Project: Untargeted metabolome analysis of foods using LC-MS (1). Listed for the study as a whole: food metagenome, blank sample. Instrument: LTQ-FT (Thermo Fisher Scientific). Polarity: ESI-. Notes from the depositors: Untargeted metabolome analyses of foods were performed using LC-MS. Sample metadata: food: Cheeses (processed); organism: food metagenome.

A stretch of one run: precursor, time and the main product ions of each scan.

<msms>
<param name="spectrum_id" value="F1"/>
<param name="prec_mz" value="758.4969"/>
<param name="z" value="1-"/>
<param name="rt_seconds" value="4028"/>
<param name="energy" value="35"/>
<MZ>255.1970 590.4874 635.1790 671.5911</MZ>
<ab>17 22 33 100</ab>
</msms>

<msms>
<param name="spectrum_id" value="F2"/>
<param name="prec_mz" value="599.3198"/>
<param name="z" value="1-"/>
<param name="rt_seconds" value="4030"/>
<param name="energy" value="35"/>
<MZ>223.0362 241.1151 283.2778 315.1615 419.3545</MZ>
<ab>3 24 100 36 39</ab>
</msms>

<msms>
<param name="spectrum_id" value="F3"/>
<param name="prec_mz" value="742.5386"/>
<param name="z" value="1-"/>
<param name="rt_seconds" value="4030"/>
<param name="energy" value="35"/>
<MZ>279.2274 281.3222 478.4324</MZ>
<ab>8 100 10</ab>
</msms>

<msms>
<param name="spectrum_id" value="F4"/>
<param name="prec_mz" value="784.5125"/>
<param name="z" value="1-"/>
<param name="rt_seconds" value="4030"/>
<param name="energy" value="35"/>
<MZ>281.3276 415.3794 417.2628 435.3489 454.3203 696.4819 697.4565 740.5602</MZ>
<ab>7 8 10 2 4 8 100 4</ab>
</msms>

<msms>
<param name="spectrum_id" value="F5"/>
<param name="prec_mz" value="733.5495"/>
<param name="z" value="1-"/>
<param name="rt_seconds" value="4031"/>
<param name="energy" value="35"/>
<MZ>673.6104 674.6830</MZ>
<ab>100 59</ab>
</msms>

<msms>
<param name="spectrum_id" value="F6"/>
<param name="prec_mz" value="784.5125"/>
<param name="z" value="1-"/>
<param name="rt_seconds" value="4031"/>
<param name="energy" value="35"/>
<MZ>281.1357 415.2970 417.2616 418.1879 419.3263 435.3397 697.4223 698.4550 717.6328 745.3552</MZ>
<ab>4 2 17 3 4 6 100 58 3 4</ab>
</msms>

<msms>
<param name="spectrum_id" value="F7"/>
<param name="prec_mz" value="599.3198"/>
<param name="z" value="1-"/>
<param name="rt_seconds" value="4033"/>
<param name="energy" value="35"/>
<MZ>223.0800 241.1058 283.2886 315.1634 419.3495</MZ>
<ab>2 30 100 33 38</ab>
</msms>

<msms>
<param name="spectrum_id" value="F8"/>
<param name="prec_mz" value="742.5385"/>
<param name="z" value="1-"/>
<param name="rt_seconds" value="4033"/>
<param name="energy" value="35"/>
<MZ>279.3457 281.2340 478.4517</MZ>
<ab>8 100 12</ab>
</msms>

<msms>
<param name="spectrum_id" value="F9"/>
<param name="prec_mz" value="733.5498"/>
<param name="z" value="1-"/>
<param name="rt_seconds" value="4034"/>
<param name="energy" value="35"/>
<MZ>673.6198 674.6106</MZ>
<ab>100 70</ab>
</msms>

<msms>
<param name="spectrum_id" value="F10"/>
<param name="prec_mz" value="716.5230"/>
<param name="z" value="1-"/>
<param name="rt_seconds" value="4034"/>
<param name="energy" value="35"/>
<MZ>434.4737 452.3467 453.3660 459.0820 478.5446 609.3660 629.6794 670.8721 677.9856 698.8405</MZ>
<ab>9 100 26 7 15 11 6 16 20 10</ab>
</msms>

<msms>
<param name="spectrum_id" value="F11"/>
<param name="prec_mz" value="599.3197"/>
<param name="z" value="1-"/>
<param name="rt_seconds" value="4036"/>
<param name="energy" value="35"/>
<MZ>240.9925 283.2987 315.1908 419.3642 552.4471</MZ>
<ab>30 100 34 38 3</ab>
</msms>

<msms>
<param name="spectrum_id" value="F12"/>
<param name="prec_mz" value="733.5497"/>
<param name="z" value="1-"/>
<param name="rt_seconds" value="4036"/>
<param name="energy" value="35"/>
<MZ>673.6391 674.5482</MZ>
<ab>100 64</ab>
</msms>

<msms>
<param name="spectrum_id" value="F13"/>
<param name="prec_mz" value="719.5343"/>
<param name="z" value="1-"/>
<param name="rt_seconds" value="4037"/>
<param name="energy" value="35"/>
<MZ>659.6464</MZ>
<ab>100</ab>
</msms>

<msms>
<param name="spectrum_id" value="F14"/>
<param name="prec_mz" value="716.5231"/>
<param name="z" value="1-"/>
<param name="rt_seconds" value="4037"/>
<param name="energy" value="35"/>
<MZ>253.2293 254.0815 255.2809 256.2984 281.2759 283.3351 452.4142 460.1495 478.3116 479.3578</MZ>
<ab>8 3 39 7 100 3 20 2 4 3</ab>
</msms>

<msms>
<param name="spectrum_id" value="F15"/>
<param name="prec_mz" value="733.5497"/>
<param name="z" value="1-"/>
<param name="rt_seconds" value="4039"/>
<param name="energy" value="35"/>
<MZ>673.6163</MZ>
<ab>100</ab>
</msms>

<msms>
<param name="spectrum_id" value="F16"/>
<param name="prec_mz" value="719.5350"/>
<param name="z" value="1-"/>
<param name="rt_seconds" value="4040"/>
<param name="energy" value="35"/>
<MZ>282.2439 659.6528</MZ>
<ab>2 100</ab>
</msms>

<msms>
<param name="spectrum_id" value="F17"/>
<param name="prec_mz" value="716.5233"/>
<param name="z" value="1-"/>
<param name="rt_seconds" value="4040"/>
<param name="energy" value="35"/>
<MZ>253.1702 255.2444 256.2889 281.2783 282.2786 434.4430 452.3271 453.3375 478.4085 514.2808</MZ>
<ab>6 39 6 100 26 3 14 6 3 2</ab>
</msms>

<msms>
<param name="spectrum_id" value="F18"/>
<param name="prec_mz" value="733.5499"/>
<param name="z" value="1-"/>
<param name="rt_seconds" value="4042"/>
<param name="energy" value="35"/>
<MZ>645.2639 673.6155</MZ>
<ab>2 100</ab>
</msms>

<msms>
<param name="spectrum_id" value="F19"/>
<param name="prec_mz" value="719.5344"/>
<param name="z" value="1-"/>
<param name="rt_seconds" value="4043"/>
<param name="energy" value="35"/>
<MZ>283.3252 659.6165 673.1877</MZ>
<ab>3 100 3</ab>
</msms>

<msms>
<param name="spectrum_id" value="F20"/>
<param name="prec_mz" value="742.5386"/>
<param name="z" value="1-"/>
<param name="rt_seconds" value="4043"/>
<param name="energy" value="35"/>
<MZ>279.3323 281.3013 283.2196 478.5167 479.3232 725.4750</MZ>
<ab>9 100 6 3 8 3</ab>
</msms>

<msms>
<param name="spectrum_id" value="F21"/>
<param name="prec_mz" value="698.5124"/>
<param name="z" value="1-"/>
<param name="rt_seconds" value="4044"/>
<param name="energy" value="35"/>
<MZ>279.2700 281.3519 282.3538 418.2185 436.4680 518.1884 604.5006 652.2946 653.2855 683.8444</MZ>
<ab>100 2 3 15 30 2 2 5 2 3</ab>
</msms>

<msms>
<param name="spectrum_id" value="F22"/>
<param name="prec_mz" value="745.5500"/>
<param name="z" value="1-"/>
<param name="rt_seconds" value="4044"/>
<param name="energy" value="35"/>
<MZ>268.2577 281.3310 282.3369 542.4793 609.2980 685.6068 699.6020 701.4841 704.9598 727.2735</MZ>
<ab>4 7 3 3 10 100 4 3 4 6</ab>
</msms>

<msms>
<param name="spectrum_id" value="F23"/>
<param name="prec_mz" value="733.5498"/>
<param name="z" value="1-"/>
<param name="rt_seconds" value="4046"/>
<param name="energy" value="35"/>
<MZ>673.5766</MZ>
<ab>100</ab>
</msms>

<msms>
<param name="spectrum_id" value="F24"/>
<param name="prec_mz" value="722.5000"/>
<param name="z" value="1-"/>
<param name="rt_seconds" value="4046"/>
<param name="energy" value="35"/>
<MZ>555.5178 661.6672 662.6151 674.0971 678.9800 705.3467 707.3497</MZ>
<ab>3 45 100 3 3 2 2</ab>
</msms>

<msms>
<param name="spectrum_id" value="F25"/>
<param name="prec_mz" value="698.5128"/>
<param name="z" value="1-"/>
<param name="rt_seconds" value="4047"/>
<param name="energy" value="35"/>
<MZ>279.2493 418.4866 436.4816 556.2429 610.5273 658.5208 680.3863</MZ>
<ab>100 5 20 6 2 5 10</ab>
</msms>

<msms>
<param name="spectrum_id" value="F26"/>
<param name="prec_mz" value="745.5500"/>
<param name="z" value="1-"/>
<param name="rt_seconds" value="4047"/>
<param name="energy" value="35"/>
<MZ>283.3008 629.9332 655.1777 658.2587 685.5598 699.2779 709.5396</MZ>
<ab>4 3 4 3 100 4 2</ab>
</msms>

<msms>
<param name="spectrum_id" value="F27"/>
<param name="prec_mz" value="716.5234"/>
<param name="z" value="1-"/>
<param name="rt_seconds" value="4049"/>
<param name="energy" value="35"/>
<MZ>253.2911 255.3142 281.3515 452.3943 478.2128</MZ>
<ab>8 39 100 15 6</ab>
</msms>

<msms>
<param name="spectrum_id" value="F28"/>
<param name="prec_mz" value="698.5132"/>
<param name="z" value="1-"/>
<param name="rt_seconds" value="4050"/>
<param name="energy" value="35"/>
<MZ>279.3308 417.2646 418.4861 436.3878 549.6500 570.1234 608.9551 661.9626 680.4476 681.4073</MZ>
<ab>100 5 10 32 3 2 3 4 6 4</ab>
</msms>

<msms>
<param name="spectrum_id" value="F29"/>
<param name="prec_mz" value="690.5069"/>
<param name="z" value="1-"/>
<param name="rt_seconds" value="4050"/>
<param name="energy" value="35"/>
<MZ>227.2882 255.2499 281.0536 283.2679 452.3087 561.0869 587.2950 627.3459 633.8339 672.4945</MZ>
<ab>20 100 5 11 13 10 6 6 7 20</ab>
</msms>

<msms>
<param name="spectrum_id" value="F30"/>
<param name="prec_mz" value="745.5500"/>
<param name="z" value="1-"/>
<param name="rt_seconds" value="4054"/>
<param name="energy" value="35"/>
<MZ>281.2393 282.2655 481.1717 502.7903 685.6901 687.5979 698.9339 701.9774 727.5918</MZ>
<ab>6 12 3 2 100 2 3 6 3</ab>
</msms>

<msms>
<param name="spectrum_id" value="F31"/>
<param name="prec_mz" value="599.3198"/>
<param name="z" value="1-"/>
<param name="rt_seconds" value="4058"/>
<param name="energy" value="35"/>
<MZ>223.0349 240.9970 283.2999 315.0534 333.2906 419.3036 581.3563</MZ>
<ab>2 28 100 33 2 35 3</ab>
</msms>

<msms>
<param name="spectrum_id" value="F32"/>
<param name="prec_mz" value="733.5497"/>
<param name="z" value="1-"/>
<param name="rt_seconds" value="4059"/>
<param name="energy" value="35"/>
<MZ>536.8052 646.6160 673.6221 674.5697 716.4862</MZ>
<ab>3 3 100 100 2</ab>
</msms>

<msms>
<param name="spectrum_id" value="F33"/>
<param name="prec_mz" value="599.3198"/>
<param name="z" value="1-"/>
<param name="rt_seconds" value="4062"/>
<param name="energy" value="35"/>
<MZ>223.0407 241.0286 283.2845 315.1561 419.3045 581.2023</MZ>
<ab>5 32 100 31 35 2</ab>
</msms>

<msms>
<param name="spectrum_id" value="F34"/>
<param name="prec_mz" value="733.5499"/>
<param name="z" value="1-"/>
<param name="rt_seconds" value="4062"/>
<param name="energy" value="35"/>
<MZ>673.6363 674.5991</MZ>
<ab>100 78</ab>
</msms>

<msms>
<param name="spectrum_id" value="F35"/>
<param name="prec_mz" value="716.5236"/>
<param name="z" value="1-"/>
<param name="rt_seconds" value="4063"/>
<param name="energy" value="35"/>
<MZ>253.2622 255.1991 281.2736 283.1995 452.4036 453.3037</MZ>
<ab>4 40 100 2 14 2</ab>
</msms>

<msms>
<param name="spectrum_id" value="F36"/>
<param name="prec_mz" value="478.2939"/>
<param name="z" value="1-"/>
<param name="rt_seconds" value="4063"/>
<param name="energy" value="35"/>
<MZ>214.0933 391.3199 399.7067 432.2408 439.9300 440.5341 442.1792 443.2649 448.3569 460.1773</MZ>
<ab>39 17 15 29 29 11 100 17 19 58</ab>
</msms>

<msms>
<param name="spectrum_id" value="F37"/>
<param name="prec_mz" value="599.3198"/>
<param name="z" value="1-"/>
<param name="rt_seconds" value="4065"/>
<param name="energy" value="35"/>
<MZ>241.1001 283.3344 315.1697 419.3659</MZ>
<ab>27 100 35 39</ab>
</msms>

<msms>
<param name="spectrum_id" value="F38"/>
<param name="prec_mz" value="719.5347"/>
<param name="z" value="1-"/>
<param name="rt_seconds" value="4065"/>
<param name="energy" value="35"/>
<MZ>256.3105 659.6536 673.2511 700.9705</MZ>
<ab>3 100 2 2</ab>
</msms>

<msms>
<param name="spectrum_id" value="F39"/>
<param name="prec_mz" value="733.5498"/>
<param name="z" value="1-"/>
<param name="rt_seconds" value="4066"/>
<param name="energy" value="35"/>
<MZ>673.6323 674.5750</MZ>
<ab>100 77</ab>
</msms>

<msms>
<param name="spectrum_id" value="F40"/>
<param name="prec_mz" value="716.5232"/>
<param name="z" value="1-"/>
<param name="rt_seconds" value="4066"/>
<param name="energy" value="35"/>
<MZ>256.2529 281.2767 283.2807 434.3427 452.4677 453.4053 478.3482 677.1798</MZ>
<ab>6 100 3 3 12 3 4 2</ab>
</msms>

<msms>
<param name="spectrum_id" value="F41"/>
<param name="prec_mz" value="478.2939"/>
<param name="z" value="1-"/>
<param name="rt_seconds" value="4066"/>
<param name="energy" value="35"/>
<MZ>140.0074 214.2333 279.2781 316.3733 389.7946 415.8910 421.0777 433.0669 442.3943 460.1740</MZ>
<ab>32 83 46 45 36 37 36 39 100 85</ab>
</msms>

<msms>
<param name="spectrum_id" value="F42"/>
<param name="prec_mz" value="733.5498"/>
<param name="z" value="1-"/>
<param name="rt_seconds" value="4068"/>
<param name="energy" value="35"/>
<MZ>673.5612</MZ>
<ab>100</ab>
</msms>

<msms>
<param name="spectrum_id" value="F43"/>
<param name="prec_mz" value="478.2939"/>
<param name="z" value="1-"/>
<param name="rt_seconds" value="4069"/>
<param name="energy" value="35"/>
<MZ>281.3415 442.2549 448.3215</MZ>
<ab>100 5 2</ab>
</msms>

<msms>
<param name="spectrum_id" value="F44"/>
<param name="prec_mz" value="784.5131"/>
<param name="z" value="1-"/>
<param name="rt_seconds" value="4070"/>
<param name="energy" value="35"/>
<MZ>279.3321 281.2301 415.2097 416.2963 417.2462 418.1386 435.4810 697.4543 698.4135 767.7552</MZ>
<ab>5 9 4 7 20 3 3 100 64 3</ab>
</msms>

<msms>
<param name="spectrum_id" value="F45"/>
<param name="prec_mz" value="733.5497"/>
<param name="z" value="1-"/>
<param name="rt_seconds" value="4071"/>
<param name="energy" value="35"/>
<MZ>673.6218</MZ>
<ab>100</ab>
</msms>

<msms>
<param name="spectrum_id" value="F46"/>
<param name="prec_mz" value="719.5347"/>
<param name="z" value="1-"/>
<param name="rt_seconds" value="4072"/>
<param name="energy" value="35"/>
<MZ>256.0963 281.3196 659.6365</MZ>
<ab>2 4 100</ab>
</msms>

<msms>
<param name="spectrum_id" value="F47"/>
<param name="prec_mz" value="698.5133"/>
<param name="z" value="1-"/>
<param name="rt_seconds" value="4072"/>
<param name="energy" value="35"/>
<MZ>279.3423 281.2267 307.3398 418.4451 436.3680 648.4535 652.4426 662.1816 677.0922 680.3046</MZ>
<ab>100 4 3 4 30 5 6 5 5 6</ab>
</msms>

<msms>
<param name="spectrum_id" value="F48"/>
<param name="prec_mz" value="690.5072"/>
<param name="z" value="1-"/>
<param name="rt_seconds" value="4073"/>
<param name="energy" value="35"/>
<MZ>227.2205 254.2628 452.3824 480.5389 603.4368 629.4360 643.9206 654.2698 664.7997 668.8102</MZ>
<ab>100 16 97 10 24 9 30 11 24 30</ab>
</msms>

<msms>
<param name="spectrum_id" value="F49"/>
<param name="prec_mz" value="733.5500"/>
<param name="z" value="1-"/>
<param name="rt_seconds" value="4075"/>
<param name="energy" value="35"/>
<MZ>673.6905</MZ>
<ab>100</ab>
</msms>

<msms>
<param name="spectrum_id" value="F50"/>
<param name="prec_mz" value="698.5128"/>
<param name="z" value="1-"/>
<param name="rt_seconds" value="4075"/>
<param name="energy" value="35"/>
<MZ>279.2975 281.1837 417.4478 418.2535 435.1254 436.3837 614.3271 652.1115 666.8990 680.2836</MZ>
<ab>100 11 3 10 3 41 2 3 3 2</ab>
</msms>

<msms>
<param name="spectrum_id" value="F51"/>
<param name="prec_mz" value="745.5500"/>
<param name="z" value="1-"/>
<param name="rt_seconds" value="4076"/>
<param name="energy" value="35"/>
<MZ>243.0602 282.0814 283.2776 571.2066 596.8769 647.1208 685.6635</MZ>
<ab>4 7 7 2 2 4 100</ab>
</msms>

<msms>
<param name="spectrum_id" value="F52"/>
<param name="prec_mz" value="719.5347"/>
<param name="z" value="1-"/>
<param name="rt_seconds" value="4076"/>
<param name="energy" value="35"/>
<MZ>640.4047 659.5821 660.5937 702.1044</MZ>
<ab>2 62 100 2</ab>
</msms>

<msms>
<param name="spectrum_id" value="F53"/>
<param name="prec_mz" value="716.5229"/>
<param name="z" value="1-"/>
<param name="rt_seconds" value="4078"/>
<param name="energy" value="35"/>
<MZ>253.2886 255.2435 281.2419 283.2115 434.3322 452.2162 452.8226 478.4433</MZ>
<ab>7 48 100 6 2 17 6 5</ab>
</msms>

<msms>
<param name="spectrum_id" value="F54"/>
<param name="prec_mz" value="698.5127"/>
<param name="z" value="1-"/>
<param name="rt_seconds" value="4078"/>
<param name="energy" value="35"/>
<MZ>261.1630 279.3155 281.2541 418.4707 436.4589 652.2396</MZ>
<ab>2 100 2 4 29 5</ab>
</msms>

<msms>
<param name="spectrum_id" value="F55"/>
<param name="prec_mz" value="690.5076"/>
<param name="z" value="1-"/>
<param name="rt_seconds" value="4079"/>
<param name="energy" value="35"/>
<MZ>227.2372 283.3269 434.0912 452.3196 598.5294 602.0198 644.1159 646.9099 655.6612 672.0733</MZ>
<ab>100 48 25 81 25 21 33 16 22 36</ab>
</msms>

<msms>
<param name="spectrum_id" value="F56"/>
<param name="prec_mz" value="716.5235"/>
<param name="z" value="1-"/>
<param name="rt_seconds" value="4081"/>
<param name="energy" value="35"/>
<MZ>253.1695 255.3118 281.2585 434.3681 452.3851 478.4833 480.4955</MZ>
<ab>9 44 100 3 15 2 2</ab>
</msms>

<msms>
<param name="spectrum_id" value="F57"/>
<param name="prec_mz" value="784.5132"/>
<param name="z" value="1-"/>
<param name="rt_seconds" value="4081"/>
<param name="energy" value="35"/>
<MZ>281.3390 415.4551 417.3553 419.3804 435.4117 437.4839 696.7410 697.4323 766.1870</MZ>
<ab>11 7 17 3 3 4 14 100 6</ab>
</msms>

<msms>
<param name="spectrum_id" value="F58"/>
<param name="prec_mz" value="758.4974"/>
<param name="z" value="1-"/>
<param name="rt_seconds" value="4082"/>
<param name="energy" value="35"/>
<MZ>255.2393 391.1605 599.5973 671.4899 712.3416 715.9351 740.4476</MZ>
<ab>2 10 3 100 3 3 3</ab>
</msms>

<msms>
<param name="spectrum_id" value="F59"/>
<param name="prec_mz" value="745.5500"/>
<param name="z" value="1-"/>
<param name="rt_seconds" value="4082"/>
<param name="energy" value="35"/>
<MZ>281.2960 681.0834 685.5844 703.3452</MZ>
<ab>6 3 100 2</ab>
</msms>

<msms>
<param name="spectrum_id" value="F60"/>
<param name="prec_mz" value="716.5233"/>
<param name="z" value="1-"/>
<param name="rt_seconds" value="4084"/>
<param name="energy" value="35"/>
<MZ>253.2691 255.2793 283.2421 419.4927 452.3229 478.4981 653.3456 669.9651 677.1337 692.5948</MZ>
<ab>9 100 3 3 31 5 2 3 3 2</ab>
</msms>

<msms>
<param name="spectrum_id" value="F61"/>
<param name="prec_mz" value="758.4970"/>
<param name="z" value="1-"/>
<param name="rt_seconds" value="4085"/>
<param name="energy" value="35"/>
<MZ>279.3423 391.2703 408.8615 415.4136 417.3512 532.8503 604.3918 671.5107</MZ>
<ab>5 17 3 3 2 3 2 100</ab>
</msms>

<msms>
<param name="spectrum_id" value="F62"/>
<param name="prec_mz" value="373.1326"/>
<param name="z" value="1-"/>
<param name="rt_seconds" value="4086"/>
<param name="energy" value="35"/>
<MZ>293.2051 354.4399 355.4096</MZ>
<ab>100 2 3</ab>
</msms>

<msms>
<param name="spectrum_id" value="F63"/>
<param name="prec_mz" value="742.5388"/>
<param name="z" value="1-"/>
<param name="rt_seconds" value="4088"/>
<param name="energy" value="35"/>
<MZ>279.2632 281.3135 478.4112</MZ>
<ab>7 100 12</ab>
</msms>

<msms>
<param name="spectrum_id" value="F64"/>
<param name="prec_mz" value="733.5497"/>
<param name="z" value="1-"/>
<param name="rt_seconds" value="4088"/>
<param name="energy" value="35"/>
<MZ>673.6262 674.5893</MZ>
<ab>100 66</ab>
</msms>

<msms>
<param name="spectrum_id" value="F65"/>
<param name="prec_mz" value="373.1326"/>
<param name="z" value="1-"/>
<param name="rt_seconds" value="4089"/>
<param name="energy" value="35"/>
<MZ>293.2489 354.4001 355.2837</MZ>
<ab>100 3 3</ab>
</msms>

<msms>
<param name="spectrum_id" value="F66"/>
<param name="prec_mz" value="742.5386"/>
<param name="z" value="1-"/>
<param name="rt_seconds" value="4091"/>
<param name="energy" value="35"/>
<MZ>250.2292 460.3752 478.4442 480.3937 572.3238 613.4815 674.4254 706.8743 720.0420 724.4118</MZ>
<ab>5 14 100 12 5 11 7 15 7 4</ab>
</msms>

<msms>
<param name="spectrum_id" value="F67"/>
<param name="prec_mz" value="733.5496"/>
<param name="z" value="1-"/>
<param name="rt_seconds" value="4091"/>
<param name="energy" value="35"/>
<MZ>673.6043 674.5916</MZ>
<ab>100 70</ab>
</msms>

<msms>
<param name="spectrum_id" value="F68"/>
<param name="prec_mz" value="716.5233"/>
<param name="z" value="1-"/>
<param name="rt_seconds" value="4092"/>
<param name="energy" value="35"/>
<MZ>253.1765 255.2903 281.2997 282.2873 434.2565 452.3485 453.3046 478.4598</MZ>
<ab>5 44 100 21 2 18 4 4</ab>
</msms>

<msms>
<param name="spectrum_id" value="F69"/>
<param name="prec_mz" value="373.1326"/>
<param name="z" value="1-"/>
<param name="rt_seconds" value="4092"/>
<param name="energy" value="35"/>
<MZ>293.2166 355.2978</MZ>
<ab>100 2</ab>
</msms>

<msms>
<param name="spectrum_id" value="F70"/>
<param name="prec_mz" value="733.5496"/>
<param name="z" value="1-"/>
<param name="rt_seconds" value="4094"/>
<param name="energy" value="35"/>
<MZ>673.6334 674.6234</MZ>
<ab>100 75</ab>
</msms>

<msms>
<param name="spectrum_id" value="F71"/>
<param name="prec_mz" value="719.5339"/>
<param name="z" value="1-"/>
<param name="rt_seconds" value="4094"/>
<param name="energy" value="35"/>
<MZ>281.2722 659.5634</MZ>
<ab>5 100</ab>
</msms>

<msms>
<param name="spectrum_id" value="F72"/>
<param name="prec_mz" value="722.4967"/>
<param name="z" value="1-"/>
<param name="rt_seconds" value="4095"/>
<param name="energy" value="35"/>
<MZ>329.2185 597.0129 642.4765 661.6748 662.5290 663.4156 672.9251 673.9687 703.6833</MZ>
<ab>3 4 4 65 100 4 2 4 4</ab>
</msms>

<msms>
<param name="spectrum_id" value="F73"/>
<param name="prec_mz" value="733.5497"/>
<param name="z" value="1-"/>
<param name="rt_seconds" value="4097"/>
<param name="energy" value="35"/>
<MZ>645.5168 673.6326</MZ>
<ab>3 100</ab>
</msms>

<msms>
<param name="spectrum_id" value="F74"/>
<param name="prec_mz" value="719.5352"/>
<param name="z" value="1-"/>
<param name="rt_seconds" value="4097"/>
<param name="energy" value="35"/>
<MZ>256.1361 281.3532 659.6796</MZ>
<ab>2 3 100</ab>
</msms>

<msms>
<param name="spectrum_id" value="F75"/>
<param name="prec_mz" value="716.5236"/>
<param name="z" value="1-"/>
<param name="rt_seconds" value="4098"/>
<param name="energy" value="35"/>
<MZ>253.2870 255.2396 256.2943 282.3518 283.3516 452.3757 453.2208 460.3978 478.1765 480.3183</MZ>
<ab>14 100 20 34 9 29 4 4 3 4</ab>
</msms>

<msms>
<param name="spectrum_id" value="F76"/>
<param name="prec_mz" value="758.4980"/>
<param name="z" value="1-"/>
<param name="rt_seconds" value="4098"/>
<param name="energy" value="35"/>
<MZ>255.2298 279.2154 391.3976 409.3818 415.2897 456.2141 671.5298 714.4273 743.9822</MZ>
<ab>11 4 23 4 6 3 100 3 2</ab>
</msms>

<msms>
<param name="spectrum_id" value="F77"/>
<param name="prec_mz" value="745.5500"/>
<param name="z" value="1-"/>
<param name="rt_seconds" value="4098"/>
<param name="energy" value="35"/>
<MZ>281.3103 283.3008 685.5888 727.5510</MZ>
<ab>8 6 100 5</ab>
</msms>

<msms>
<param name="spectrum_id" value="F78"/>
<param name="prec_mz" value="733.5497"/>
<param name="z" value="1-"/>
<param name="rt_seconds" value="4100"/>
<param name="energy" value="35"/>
<MZ>673.5699</MZ>
<ab>100</ab>
</msms>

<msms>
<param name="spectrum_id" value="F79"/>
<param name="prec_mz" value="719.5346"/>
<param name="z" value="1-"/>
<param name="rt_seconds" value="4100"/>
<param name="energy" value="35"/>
<MZ>256.3158 281.2284 282.3247 454.3971 659.5744</MZ>
<ab>2 4 5 2 100</ab>
</msms>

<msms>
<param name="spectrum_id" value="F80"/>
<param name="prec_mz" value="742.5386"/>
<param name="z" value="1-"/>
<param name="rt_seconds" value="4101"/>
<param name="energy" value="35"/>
<MZ>279.2747 281.2589 478.4385 479.4337 708.0103 725.2245</MZ>
<ab>7 100 8 7 2 3</ab>
</msms>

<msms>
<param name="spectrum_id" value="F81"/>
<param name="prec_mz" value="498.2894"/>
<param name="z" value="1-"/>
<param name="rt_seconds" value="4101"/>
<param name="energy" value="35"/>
<MZ>325.2068 355.4026 371.3104 416.4028 454.2612 462.2938 463.0497 464.4234 479.9970 481.0569</MZ>
<ab>6 42 8 8 7 100 10 6 6 7</ab>
</msms>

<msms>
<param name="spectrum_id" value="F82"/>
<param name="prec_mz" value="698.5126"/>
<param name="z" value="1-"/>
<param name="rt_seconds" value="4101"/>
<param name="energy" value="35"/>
<MZ>279.3299 410.0170 418.4295 436.4344 636.2658 652.3635</MZ>
<ab>100 2 4 28 4 7</ab>
</msms>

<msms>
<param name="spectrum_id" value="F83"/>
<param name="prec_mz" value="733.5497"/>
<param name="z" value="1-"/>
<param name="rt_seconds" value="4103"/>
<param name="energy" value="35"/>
<MZ>645.4987 673.6090</MZ>
<ab>3 100</ab>
</msms>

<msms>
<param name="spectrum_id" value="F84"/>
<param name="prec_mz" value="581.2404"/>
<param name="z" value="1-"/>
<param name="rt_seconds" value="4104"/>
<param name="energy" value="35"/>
<MZ>239.2403 285.2012 442.2565 493.4870 535.3609 537.2319 563.2134</MZ>
<ab>7 18 4 3 4 100 5</ab>
</msms>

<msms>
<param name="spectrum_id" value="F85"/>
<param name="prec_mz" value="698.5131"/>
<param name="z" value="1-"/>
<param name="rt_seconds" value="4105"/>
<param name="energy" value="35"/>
<MZ>279.2691 281.3499 417.4466 418.3251 436.3559 593.6992 652.4725 662.2604 680.5159</MZ>
<ab>100 7 2 6 21 2 5 2 3</ab>
</msms>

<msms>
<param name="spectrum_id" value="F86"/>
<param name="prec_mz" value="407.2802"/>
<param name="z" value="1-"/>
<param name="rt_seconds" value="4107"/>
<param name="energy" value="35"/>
<MZ>251.2993 289.2495 325.4018 327.3904 343.2941 345.3539 353.3295 361.3597 371.3275 389.3808</MZ>
<ab>8 18 12 14 100 91 29 7 14 16</ab>
</msms>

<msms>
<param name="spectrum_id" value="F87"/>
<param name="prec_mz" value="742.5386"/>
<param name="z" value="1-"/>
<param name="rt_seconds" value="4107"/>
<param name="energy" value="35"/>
<MZ>279.2410 281.3024 282.3417 283.3208 478.4577 479.4010 725.2269 734.1360</MZ>
<ab>9 100 35 4 14 6 3 2</ab>
</msms>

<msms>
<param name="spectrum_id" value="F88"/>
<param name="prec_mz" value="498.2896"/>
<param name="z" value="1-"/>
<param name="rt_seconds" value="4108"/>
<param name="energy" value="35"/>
<MZ>355.3910 372.4352 407.8160 408.4689 414.4303 453.2780 460.1248 462.2638 463.2727 480.5653</MZ>
<ab>49 8 7 12 15 14 9 100 11 16</ab>
</msms>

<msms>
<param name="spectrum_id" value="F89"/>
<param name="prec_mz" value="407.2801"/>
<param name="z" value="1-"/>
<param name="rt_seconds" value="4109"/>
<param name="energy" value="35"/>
<MZ>251.2861 289.2635 325.2996 327.2621 341.2799 343.3171 345.2595 353.3827 371.3629 389.4480</MZ>
<ab>8 22 12 17 6 100 94 26 13 15</ab>
</msms>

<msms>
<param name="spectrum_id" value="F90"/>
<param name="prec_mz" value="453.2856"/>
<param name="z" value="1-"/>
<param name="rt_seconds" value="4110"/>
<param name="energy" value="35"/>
<MZ>200.8764 407.3562</MZ>
<ab>4 100</ab>
</msms>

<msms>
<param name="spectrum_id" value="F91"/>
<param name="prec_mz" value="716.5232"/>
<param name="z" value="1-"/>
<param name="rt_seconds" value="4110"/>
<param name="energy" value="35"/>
<MZ>255.2524 281.2692 452.3214 478.3835 480.5325</MZ>
<ab>29 100 13 4 3</ab>
</msms>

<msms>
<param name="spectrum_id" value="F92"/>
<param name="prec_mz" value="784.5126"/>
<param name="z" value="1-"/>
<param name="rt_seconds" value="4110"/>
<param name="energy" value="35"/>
<MZ>279.2010 281.2384 415.3093 417.4194 435.5091 454.2749 697.5143</MZ>
<ab>4 5 6 15 4 4 100</ab>
</msms>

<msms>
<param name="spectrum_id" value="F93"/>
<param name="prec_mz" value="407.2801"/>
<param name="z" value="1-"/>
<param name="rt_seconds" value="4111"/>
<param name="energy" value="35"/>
<MZ>289.2458 327.3049 328.3430 343.3044 344.3340 345.3347 346.3861 353.3308 354.4179 371.4167</MZ>
<ab>23 16 14 100 84 88 70 25 17 14</ab>
</msms>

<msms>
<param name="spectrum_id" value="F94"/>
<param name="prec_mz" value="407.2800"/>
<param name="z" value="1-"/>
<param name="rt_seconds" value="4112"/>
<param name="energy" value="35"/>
<MZ>251.2794 289.2789 325.3950 341.3348 343.3019 345.3584 353.3297 363.0011 371.3019 389.3055</MZ>
<ab>8 22 13 6 100 88 21 3 12 10</ab>
</msms>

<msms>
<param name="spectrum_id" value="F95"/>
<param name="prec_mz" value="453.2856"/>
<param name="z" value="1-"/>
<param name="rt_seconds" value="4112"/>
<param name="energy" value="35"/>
<MZ>407.3372</MZ>
<ab>100</ab>
</msms>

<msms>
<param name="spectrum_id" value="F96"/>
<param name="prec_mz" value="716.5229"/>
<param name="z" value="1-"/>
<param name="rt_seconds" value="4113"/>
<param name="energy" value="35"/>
<MZ>253.2648 281.2888 283.3337 452.4070</MZ>
<ab>7 100 2 11</ab>
</msms>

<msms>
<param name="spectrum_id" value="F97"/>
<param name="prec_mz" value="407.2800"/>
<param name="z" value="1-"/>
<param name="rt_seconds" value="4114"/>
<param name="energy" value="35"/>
<MZ>289.2362 325.3497 327.3405 343.3308 344.3410 345.3885 346.4259 353.3266 354.3962 371.3144</MZ>
<ab>22 10 13 100 41 93 35 21 10 14</ab>
</msms>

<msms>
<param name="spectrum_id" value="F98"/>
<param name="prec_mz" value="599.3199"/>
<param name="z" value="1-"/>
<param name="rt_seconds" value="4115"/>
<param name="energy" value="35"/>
<MZ>222.9984 241.0573 283.3440 315.1496 419.2800 425.7176 553.3412 563.2468 581.2155</MZ>
<ab>3 34 100 31 42 2 3 3 3</ab>
</msms>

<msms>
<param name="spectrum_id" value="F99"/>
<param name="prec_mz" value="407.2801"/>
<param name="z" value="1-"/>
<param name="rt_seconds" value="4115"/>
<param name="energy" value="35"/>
<MZ>289.2668 325.3977 327.3426 343.2798 344.3345 345.3807 346.3726 353.3131 354.3626 371.3276</MZ>
<ab>22 11 15 100 60 87 52 24 13 11</ab>
</msms>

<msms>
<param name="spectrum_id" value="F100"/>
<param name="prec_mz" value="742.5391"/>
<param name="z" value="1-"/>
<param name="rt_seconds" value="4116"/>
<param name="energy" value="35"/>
<MZ>281.3007 478.4351</MZ>
<ab>100 12</ab>
</msms>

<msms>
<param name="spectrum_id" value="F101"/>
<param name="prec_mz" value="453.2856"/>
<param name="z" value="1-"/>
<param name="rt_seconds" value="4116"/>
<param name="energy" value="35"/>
<MZ>200.8978 407.3526 408.4371 439.3634</MZ>
<ab>11 24 100 3</ab>
</msms>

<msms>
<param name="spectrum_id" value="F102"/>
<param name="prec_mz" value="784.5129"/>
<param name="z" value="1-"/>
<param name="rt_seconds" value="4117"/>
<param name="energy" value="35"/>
<MZ>279.2341 415.3180 417.3075 419.3663 433.2335 435.4379 454.3677 697.3696</MZ>
<ab>4 5 13 5 3 2 3 100</ab>
</msms>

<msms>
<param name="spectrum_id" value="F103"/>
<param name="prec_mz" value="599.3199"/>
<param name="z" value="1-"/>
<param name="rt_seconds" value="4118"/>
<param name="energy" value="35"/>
<MZ>223.1541 241.0997 283.3168 315.1218 419.3433 437.3138 553.2005 562.9493</MZ>
<ab>4 29 100 34 45 2 3 2</ab>
</msms>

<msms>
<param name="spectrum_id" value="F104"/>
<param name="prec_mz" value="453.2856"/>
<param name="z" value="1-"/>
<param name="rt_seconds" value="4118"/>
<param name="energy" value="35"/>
<MZ>200.9328 407.3975 408.4610 418.2447</MZ>
<ab>10 57 100 3</ab>
</msms>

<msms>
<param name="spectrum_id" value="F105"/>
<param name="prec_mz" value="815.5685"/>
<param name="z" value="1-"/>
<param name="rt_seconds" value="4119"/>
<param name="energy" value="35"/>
<MZ>407.3504</MZ>
<ab>100</ab>
</msms>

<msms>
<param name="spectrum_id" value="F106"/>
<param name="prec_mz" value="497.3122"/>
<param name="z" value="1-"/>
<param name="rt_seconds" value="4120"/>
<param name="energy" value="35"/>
<MZ>355.3072 407.3816 451.3277 459.3629 461.1058 462.1802 479.3410 480.5188</MZ>
<ab>5 100 6 3 10 10 4 2</ab>
</msms>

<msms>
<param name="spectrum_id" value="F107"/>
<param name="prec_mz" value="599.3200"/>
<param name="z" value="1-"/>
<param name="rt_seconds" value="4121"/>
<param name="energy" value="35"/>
<MZ>223.0806 241.0031 283.2938 315.0859 419.3917 553.3839</MZ>
<ab>4 26 100 32 45 2</ab>
</msms>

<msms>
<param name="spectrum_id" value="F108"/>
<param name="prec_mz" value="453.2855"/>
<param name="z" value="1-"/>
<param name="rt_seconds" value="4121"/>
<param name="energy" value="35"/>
<MZ>200.9546 407.4440 408.3807 418.0087 436.3818</MZ>
<ab>10 65 100 5 3</ab>
</msms>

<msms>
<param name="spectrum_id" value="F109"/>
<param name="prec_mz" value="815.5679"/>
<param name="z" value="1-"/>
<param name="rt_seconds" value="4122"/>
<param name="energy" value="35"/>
<MZ>407.3683</MZ>
<ab>100</ab>
</msms>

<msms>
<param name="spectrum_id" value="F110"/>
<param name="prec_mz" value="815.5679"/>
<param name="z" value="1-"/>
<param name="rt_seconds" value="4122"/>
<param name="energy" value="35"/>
<MZ>407.3771 408.3968</MZ>
<ab>100 33</ab>
</msms>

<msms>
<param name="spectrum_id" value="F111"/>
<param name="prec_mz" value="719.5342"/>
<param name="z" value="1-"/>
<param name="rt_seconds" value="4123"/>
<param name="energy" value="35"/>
<MZ>256.3213 281.3081 311.2765 659.6520</MZ>
<ab>3 3 2 100</ab>
</msms>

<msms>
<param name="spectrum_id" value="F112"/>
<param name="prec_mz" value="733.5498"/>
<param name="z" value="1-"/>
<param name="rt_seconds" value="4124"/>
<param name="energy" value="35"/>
<MZ>645.4576 673.6037</MZ>
<ab>2 100</ab>
</msms>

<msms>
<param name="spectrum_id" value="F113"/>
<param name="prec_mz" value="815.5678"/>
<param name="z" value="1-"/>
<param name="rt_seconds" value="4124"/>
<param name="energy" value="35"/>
<MZ>407.4344</MZ>
<ab>100</ab>
</msms>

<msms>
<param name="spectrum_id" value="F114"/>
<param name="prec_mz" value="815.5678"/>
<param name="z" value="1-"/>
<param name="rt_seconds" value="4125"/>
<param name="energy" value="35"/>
<MZ>407.3434 408.4051</MZ>
<ab>100 32</ab>
</msms>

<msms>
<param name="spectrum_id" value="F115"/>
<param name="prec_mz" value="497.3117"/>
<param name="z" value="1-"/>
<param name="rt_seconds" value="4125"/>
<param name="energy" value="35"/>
<MZ>355.1638 407.3861 451.4505 453.2630 461.2796 462.4135</MZ>
<ab>7 100 5 5 17 10</ab>
</msms>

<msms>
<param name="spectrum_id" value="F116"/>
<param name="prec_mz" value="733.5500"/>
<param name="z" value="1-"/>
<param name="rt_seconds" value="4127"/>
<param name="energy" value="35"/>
<MZ>673.6061</MZ>
<ab>100</ab>
</msms>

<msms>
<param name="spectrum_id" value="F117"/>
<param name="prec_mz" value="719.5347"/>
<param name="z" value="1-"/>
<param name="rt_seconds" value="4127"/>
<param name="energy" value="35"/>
<MZ>256.2729 281.2879 659.6558</MZ>
<ab>3 3 100</ab>
</msms>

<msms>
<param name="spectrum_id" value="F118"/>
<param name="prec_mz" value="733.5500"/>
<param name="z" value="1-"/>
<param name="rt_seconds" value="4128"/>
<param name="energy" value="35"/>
<MZ>673.6272 674.5627</MZ>
<ab>100 66</ab>
</msms>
